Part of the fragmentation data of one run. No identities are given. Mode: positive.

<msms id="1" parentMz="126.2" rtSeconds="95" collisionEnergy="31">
<x>109.1</x>
<I>999</I>
</msms>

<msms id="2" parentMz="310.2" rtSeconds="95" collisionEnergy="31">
<x>98.2 116.2 126.1 167.2 195.1 213.1 214.1</x>
<I>41 99 172 26 323 999 38</I>
</msms>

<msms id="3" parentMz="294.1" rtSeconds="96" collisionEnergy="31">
<x>276.2</x>
<I>999</I>
</msms>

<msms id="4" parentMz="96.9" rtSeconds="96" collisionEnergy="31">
<x>55.1 67.3 69.2 79.2 88.3 97.0</x>
<I>216 37 876 999 21 100</I>
</msms>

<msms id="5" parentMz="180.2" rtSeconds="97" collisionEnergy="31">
<x>110.1 132.2 133.1 134.2 135.0 137.1 138.2 151.1 152.2 153.2 162.0 163.1 165.0 180.1</x>
<I>260 54 409 435 409 999 117 51 128 36 573 799 32 565</I>
</msms>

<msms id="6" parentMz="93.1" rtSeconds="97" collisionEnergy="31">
<x>57.1 75.0</x>
<I>126 999</I>
</msms>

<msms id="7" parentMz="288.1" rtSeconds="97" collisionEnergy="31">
<x>270.1</x>
<I>999</I>
</msms>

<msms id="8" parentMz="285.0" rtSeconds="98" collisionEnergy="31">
<x>153.2</x>
<I>999</I>
</msms>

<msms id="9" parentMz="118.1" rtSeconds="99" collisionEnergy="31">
<x>72.1 100.1</x>
<I>999 60</I>
</msms>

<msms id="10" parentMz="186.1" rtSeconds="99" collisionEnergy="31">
<x>110.1 111.1 123.2 139.1 140.1 143.1 151.1 157.1 158.2 167.1 168.3 169.1 170.1 186.2</x>
<I>463 84 221 158 116 122 139 246 83 834 622 999 635 90</I>
</msms>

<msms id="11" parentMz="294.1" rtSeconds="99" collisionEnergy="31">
<x>276.1</x>
<I>999</I>
</msms>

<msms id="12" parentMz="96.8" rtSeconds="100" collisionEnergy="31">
<x>55.2 67.1 68.4 69.1 79.1 88.1</x>
<I>344 114 137 764 999 23</I>
</msms>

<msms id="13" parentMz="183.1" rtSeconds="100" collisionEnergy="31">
<x>105.1 126.2 134.2 135.2 136.1 137.1 151.1 152.0 154.2 155.1 156.1 164.0 165.1 166.2</x>
<I>24 47 64 101 49 26 28 21 40 999 60 53 115 28</I>
</msms>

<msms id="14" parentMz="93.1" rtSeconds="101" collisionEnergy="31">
<x>57.2 75.1</x>
<I>120 999</I>
</msms>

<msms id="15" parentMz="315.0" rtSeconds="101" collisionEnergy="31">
<x>130.1 151.1 162.1 169.1 186.0 193.1 210.1 256.0 273.1 279.1 280.0 297.2 298.1 299.1</x>
<I>97 26 86 180 170 180 200 124 48 144 73 95 999 67</I>
</msms>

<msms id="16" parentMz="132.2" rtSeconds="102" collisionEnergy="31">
<x>86.1 114.1</x>
<I>999 21</I>
</msms>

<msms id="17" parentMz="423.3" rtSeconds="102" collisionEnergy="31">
<x>136.2 156.2 207.1 208.2 235.1 236.1 242.2 271.4 280.3 336.1 364.7 377.6 405.3 406.2</x>
<I>416 57 999 146 737 107 38 150 109 89 98 46 251 54</I>
</msms>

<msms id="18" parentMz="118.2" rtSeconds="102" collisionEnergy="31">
<x>72.1 100.2</x>
<I>999 43</I>
</msms>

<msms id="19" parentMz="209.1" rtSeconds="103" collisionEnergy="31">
<x>163.1 192.1</x>
<I>21 999</I>
</msms>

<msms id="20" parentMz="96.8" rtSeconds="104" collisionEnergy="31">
<x>55.2 67.0 69.1 79.1</x>
<I>224 89 999 815</I>
</msms>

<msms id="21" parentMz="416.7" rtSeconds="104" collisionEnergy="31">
<x>192.2 209.2 385.3 399.3</x>
<I>231 999 22 33</I>
</msms>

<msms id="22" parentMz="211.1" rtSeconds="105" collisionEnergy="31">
<x>164.2 192.3 193.1 194.1</x>
<I>25 60 999 147</I>
</msms>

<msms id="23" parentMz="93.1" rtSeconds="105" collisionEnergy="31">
<x>57.2 75.0</x>
<I>140 999</I>
</msms>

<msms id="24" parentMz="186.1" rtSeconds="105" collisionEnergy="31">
<x>110.0 123.3 139.2 140.1 141.1 143.1 149.2 151.1 157.1 158.2 167.1 168.2 169.0 170.1</x>
<I>695 189 272 154 103 136 120 130 235 104 999 504 864 422</I>
</msms>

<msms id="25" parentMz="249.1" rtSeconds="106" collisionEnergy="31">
<x>120.1 144.1 161.0 189.1 203.0 207.1 231.0</x>
<I>212 332 240 23 99 252 999</I>
</msms>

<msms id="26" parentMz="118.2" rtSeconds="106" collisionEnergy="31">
<x>72.1 100.1</x>
<I>999 44</I>
</msms>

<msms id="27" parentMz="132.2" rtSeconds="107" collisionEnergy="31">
<x>86.1</x>
<I>999</I>
</msms>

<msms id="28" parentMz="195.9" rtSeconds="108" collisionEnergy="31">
<x>70.1 89.2 107.1 133.1 137.1 138.2 149.1 151.1 152.1 154.1 163.9 177.1 178.0 179.1</x>
<I>68 207 23 192 31 53 28 97 24 94 999 128 159 27</I>
</msms>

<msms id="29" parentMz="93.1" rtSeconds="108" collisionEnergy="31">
<x>57.2 75.2</x>
<I>132 999</I>
</msms>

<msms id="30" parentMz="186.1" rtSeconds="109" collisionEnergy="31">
<x>110.1 123.2 126.1 134.1 139.2 140.1 143.0 149.2 151.1 157.1 167.1 168.3 169.1 170.1</x>
<I>545 206 69 696 222 126 84 79 143 214 860 578 999 316</I>
</msms>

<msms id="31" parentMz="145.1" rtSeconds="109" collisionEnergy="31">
<x>85.1 86.2 98.1 99.1 103.2 127.0</x>
<I>995 65 50 161 52 999</I>
</msms>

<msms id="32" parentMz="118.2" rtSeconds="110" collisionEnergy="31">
<x>72.1 100.1</x>
<I>999 38</I>
</msms>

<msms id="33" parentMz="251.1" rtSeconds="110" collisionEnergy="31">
<x>162.1 177.0 178.2 179.1 180.2 191.1 192.1 205.1 209.2 223.1 232.4 233.1 234.1 251.2</x>
<I>111 73 78 751 149 691 210 174 56 45 89 999 139 72</I>
</msms>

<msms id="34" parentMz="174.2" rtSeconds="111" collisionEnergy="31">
<x>127.3 128.2 157.1</x>
<I>204 999 26</I>
</msms>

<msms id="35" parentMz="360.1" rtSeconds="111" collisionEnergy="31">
<x>124.1 180.1 198.1</x>
<I>32 38 999</I>
</msms>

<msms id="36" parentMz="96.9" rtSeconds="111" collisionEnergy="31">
<x>69.1 79.1</x>
<I>978 999</I>
</msms>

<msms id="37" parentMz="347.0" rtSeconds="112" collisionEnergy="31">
<x>128.2 174.2</x>
<I>52 999</I>
</msms>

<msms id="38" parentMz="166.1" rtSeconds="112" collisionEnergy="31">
<x>120.1 149.1</x>
<I>999 31</I>
</msms>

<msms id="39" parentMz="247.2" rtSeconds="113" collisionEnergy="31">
<x>72.2 118.2 184.1 229.2 230.1</x>
<I>119 999 48 109 305</I>
</msms>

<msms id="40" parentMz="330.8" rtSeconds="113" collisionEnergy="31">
<x>120.2 166.1 313.1</x>
<I>65 999 23</I>
</msms>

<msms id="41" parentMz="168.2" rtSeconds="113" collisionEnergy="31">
<x>120.2 121.2 122.2 150.0</x>
<I>161 999 53 33</I>
</msms>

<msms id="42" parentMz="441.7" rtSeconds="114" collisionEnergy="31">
<x>223.1 261.1 262.2 280.1 320.0 370.5 399.5 405.0 406.3 423.2 424.1 429.9 431.3 433.1</x>
<I>212 749 450 340 191 264 182 341 201 999 455 275 227 329</I>
</msms>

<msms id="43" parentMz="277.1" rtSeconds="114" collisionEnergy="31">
<x>147.1 231.1 258.2 259.2</x>
<I>999 22 20 334</I>
</msms>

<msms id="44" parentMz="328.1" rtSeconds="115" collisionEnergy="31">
<x>310.2</x>
<I>999</I>
</msms>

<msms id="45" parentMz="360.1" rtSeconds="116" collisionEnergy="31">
<x>124.1 180.1 198.1</x>
<I>38 50 999</I>
</msms>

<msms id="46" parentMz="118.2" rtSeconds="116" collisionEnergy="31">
<x>72.1 100.1</x>
<I>999 32</I>
</msms>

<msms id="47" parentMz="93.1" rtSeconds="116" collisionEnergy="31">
<x>57.2 75.1</x>
<I>139 999</I>
</msms>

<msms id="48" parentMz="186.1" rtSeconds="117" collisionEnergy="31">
<x>110.1 123.1 126.1 139.1 140.1 143.0 149.1 151.2 157.1 158.2 167.1 168.2 169.0 170.1</x>
<I>412 212 72 148 121 65 74 113 147 79 681 416 999 285</I>
</msms>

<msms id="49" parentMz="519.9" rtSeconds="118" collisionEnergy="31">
<x>154.2 196.2 358.0</x>
<I>27 999 273</I>
</msms>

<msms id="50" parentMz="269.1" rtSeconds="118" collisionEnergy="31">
<x>206.1 223.1 252.0 253.1</x>
<I>136 271 999 25</I>
</msms>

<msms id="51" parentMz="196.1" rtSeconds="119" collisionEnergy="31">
<x>89.1 121.1 133.1 140.2 151.2 164.0 168.1 169.1 177.1 178.1 181.1 196.0</x>
<I>73 823 87 60 23 334 999 90 50 28 140 48</I>
</msms>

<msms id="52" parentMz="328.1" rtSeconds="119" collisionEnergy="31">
<x>310.1</x>
<I>999</I>
</msms>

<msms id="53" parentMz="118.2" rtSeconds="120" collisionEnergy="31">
<x>72.1 100.1</x>
<I>999 31</I>
</msms>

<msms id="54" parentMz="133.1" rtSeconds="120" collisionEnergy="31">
<x>73.2 86.1 87.1 101.1 114.2 115.1</x>
<I>25 999 88 59 34 189</I>
</msms>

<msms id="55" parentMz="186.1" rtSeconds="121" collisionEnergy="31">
<x>110.1 123.2 125.1 126.1 139.1 140.1 141.1 149.2 151.2 157.1 167.1 168.3 169.1 170.0</x>
<I>525 170 72 82 206 130 76 90 118 293 999 504 745 247</I>
</msms>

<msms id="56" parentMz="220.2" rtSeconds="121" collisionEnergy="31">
<x>72.1 90.1 116.1 174.2 184.1 202.1</x>
<I>21 401 37 37 241 999</I>
</msms>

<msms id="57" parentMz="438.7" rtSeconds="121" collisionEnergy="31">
<x>196.1 223.2 275.6 284.1 363.0 373.3 376.2 378.8 414.8 420.0 421.2 423.4 428.8 430.2</x>
<I>607 999 257 363 450 342 364 398 270 677 900 228 228 456</I>
</msms>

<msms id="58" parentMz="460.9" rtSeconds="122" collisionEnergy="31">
<x>242.2 331.3 425.2 443.2</x>
<I>999 31 23 88</I>
</msms>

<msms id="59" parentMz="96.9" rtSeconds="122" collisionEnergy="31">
<x>55.2 67.1 68.2 69.2 79.1 79.8 97.1</x>
<I>326 73 39 999 897 30 112</I>
</msms>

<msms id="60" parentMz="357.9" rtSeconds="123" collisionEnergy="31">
<x>137.1 154.1 196.1 269.1 340.1</x>
<I>31 32 999 29 22</I>
</msms>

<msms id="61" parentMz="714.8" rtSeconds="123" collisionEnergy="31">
<x>358.1 552.0 552.9 604.1 604.9 628.6 642.1 686.0 690.6 691.7 696.4 698.0 704.7 706.9</x>
<I>834 285 214 999 628 227 227 406 217 304 235 802 618 199</I>
</msms>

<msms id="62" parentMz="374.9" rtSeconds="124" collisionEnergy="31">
<x>157.2 198.1 256.2 286.2 298.0 299.2 329.1 340.1 352.0 353.3 356.1 357.3 358.1 359.1</x>
<I>32 39 32 30 31 130 37 620 39 57 224 723 999 78</I>
</msms>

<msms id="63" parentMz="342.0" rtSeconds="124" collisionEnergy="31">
<x>180.1 270.2 281.1 295.1 300.2 311.3 319.2 323.2 324.3 325.1 326.3 327.1 332.7 333.8</x>
<I>999 107 118 154 159 141 149 163 512 433 108 132 105 143</I>
</msms>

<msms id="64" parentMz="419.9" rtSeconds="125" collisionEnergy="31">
<x>135.2 152.1 223.1 224.1 341.2 357.1 358.0 384.4 388.0 401.1 402.1 402.8 407.1 412.7</x>
<I>26 272 999 105 28 42 25 44 40 145 35 39 73 60</I>
</msms>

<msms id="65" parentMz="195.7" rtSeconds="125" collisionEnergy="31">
<x>70.2 89.2 133.1 137.1 138.2 149.1 151.0 154.0 163.1 164.0 167.1 177.1 178.1 179.1</x>
<I>437 172 172 443 56 67 199 999 165 928 67 240 280 124</I>
</msms>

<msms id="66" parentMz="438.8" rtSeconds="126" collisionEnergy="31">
<x>135.1 152.1 223.1 224.2 355.9 360.9 378.2</x>
<I>29 288 999 110 24 26 21</I>
</msms>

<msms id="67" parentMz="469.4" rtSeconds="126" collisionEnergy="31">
<x>156.5 157.2 158.3 185.0 186.1 256.1 280.4 405.4 419.0 423.3 448.2 450.1 451.6 454.0</x>
<I>103 578 47 999 100 132 70 49 65 236 89 107 290 189</I>
</msms>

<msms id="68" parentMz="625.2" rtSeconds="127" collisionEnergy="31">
<x>256.1 391.1 419.1 503.5 504.4 532.2 540.2 563.8 564.5 572.0 579.8 607.4 609.9 613.9</x>
<I>116 111 182 889 100 93 210 999 426 359 127 381 95 95</I>
</msms>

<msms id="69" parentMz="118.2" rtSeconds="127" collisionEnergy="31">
<x>72.1 100.1</x>
<I>999 25</I>
</msms>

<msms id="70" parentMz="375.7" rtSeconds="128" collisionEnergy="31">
<x>156.1 157.1 185.0 207.1 235.0 242.1 252.7 280.3 335.0 336.4 340.1 358.1 361.4 364.8</x>
<I>107 999 791 271 389 195 106 180 181 257 105 253 167 94</I>
</msms>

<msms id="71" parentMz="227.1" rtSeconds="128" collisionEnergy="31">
<x>100.2 209.2</x>
<I>61 999</I>
</msms>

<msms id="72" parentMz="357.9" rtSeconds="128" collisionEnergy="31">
<x>196.1 240.1 269.1 270.1 271.2 297.1 298.2 299.4 311.2 315.3 326.2 339.1 340.3 341.2</x>
<I>999 44 413 42 52 50 168 55 79 89 58 106 155 54</I>
</msms>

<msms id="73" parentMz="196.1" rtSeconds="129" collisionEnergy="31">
<x>137.1 154.1 163.9 178.1 179.1</x>
<I>430 999 284 22 67</I>
</msms>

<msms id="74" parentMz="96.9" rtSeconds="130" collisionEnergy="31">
<x>55.1 67.1 69.1 79.1 97.2</x>
<I>265 50 690 999 40</I>
</msms>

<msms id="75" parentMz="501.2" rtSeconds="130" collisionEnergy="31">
<x>354.1 355.1 370.2 371.3 372.2 426.3 441.1 442.1 483.2</x>
<I>24 98 22 102 999 105 48 23 79</I>
</msms>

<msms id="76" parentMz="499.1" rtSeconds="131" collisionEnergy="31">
<x>208.1 224.1 267.0 277.1 311.1 321.3 352.1 353.2 365.2 370.1 424.3 440.1 481.1</x>
<I>23 73 32 23 27 40 184 209 108 999 114 645 65</I>
</msms>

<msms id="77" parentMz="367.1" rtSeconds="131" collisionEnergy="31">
<x>229.2 271.2 331.2 349.1</x>
<I>114 39 108 999</I>
</msms>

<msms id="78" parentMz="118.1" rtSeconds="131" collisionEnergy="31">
<x>72.1</x>
<I>999</I>
</msms>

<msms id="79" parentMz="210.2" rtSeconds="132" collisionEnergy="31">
<x>191.2 192.1 193.1</x>
<I>220 999 374</I>
</msms>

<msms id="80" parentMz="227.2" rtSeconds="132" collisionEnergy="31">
<x>100.1 209.2</x>
<I>60 999</I>
</msms>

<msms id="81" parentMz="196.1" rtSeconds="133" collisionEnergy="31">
<x>137.1 154.1 179.1</x>
<I>436 999 57</I>
</msms>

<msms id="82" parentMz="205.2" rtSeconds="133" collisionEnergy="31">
<x>188.1</x>
<I>999</I>
</msms>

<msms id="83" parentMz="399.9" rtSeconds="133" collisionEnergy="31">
<x>188.1 205.1 206.1</x>
<I>257 999 86</I>
</msms>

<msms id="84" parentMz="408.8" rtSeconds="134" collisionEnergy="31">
<x>188.1 205.1</x>
<I>238 999</I>
</msms>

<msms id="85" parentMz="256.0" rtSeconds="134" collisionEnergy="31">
<x>239.1</x>
<I>999</I>
</msms>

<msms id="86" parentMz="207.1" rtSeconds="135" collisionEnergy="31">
<x>189.0 190.1</x>
<I>999 134</I>
</msms>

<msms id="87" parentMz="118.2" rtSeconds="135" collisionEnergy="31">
<x>72.1 100.0</x>
<I>999 21</I>
</msms>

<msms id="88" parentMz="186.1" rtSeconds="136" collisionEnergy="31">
<x>110.1 123.2 126.2 139.1 140.3 141.2 143.1 149.2 151.2 157.0 167.1 168.2 169.1 170.1</x>
<I>714 196 84 191 230 79 132 103 129 217 999 689 802 527</I>
</msms>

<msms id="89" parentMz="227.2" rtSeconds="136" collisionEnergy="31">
<x>100.2 117.2 209.2 210.2</x>
<I>60 21 999 27</I>
</msms>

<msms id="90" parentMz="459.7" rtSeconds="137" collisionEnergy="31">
<x>156.1 341.2 368.0 376.6 377.3 395.2 412.3 413.1 427.2 441.2 443.3 446.1 450.5 451.2</x>
<I>511 50 428 43 78 62 132 59 214 44 448 515 999 143</I>
</msms>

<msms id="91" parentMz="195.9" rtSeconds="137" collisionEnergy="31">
<x>137.2 151.1 154.2 163.4 164.0 166.9 177.1 178.0 179.2</x>
<I>34 26 70 76 999 22 40 45 23</I>
</msms>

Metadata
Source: Rattus norvegicus
Mass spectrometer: Thermo Q Exactive Orbitrap
Run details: material: brain tissue; method: positive mode, reversed phase C18-PFP; chromatography: Reversed phase; ACE Excel 2 C18-PFP (100 x 2.1mm, 2um)
Study: Cocaine administration and withdrawal
